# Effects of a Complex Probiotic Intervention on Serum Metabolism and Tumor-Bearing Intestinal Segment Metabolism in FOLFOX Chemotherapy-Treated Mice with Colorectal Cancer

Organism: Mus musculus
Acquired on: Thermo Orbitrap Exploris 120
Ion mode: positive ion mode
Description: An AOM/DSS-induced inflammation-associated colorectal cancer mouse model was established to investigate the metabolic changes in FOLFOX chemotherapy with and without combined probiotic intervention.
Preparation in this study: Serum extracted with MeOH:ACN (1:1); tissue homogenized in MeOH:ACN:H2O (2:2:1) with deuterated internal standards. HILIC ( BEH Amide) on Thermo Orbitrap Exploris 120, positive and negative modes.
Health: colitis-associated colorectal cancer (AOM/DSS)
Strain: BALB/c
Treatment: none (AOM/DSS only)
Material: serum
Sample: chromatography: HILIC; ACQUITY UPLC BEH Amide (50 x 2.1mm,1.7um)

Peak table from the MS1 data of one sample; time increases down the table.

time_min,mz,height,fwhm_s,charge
1.70,128.070,3.7e5,15,-
1.70,739.989,3.0e5,2,-
1.70,611.054,2.7e5,3,-
1.70,426.320,2.4e5,5,-
1.70,151.061,2.2e5,22,-
1.70,264.108,2.1e5,4,-
1.71,81.066,2.1e6,2,-
1.71,773.652,2.1e6,5,1
1.71,771.638,1.9e6,3,1
1.71,159.076,1.9e6,6,-
1.71,781.620,1.6e6,11,1
1.71,797.653,1.5e6,11,1
1.71,166.072,1.3e6,4,-
1.71,735.995,1.2e6,3,-
1.71,733.994,1.2e6,3,-
1.71,761.586,1.1e6,7,1
1.71,784.586,1.1e6,9,1
1.71,118.032,1.0e6,5,-
1.71,115.086,9.1e5,3,-
1.71,902.570,6.5e5,3,-
1.71,808.584,5.9e5,11,-
1.71,769.616,5.9e5,3,-
1.71,87.295,5.6e5,11,-
1.71,84.405,5.6e5,3,-
1.71,84.181,5.4e5,4,-
1.71,677.558,5.4e5,2,-
1.71,358.979,4.9e5,3,-
1.71,718.021,4.6e5,5,-
1.71,436.354,4.4e5,4,-
1.71,678.561,4.1e5,4,-
1.71,130.050,4.0e5,12,-
1.71,811.594,3.8e5,3,-
1.71,812.623,3.7e5,4,-
1.71,360.976,3.5e5,2,-
1.71,131.081,3.2e5,2,-
1.71,87.407,3.2e5,10,-
1.71,122.081,3.2e5,3,-
1.71,87.071,2.6e5,7,-
1.71,84.516,2.4e5,3,-
1.71,84.292,1.9e5,3,-
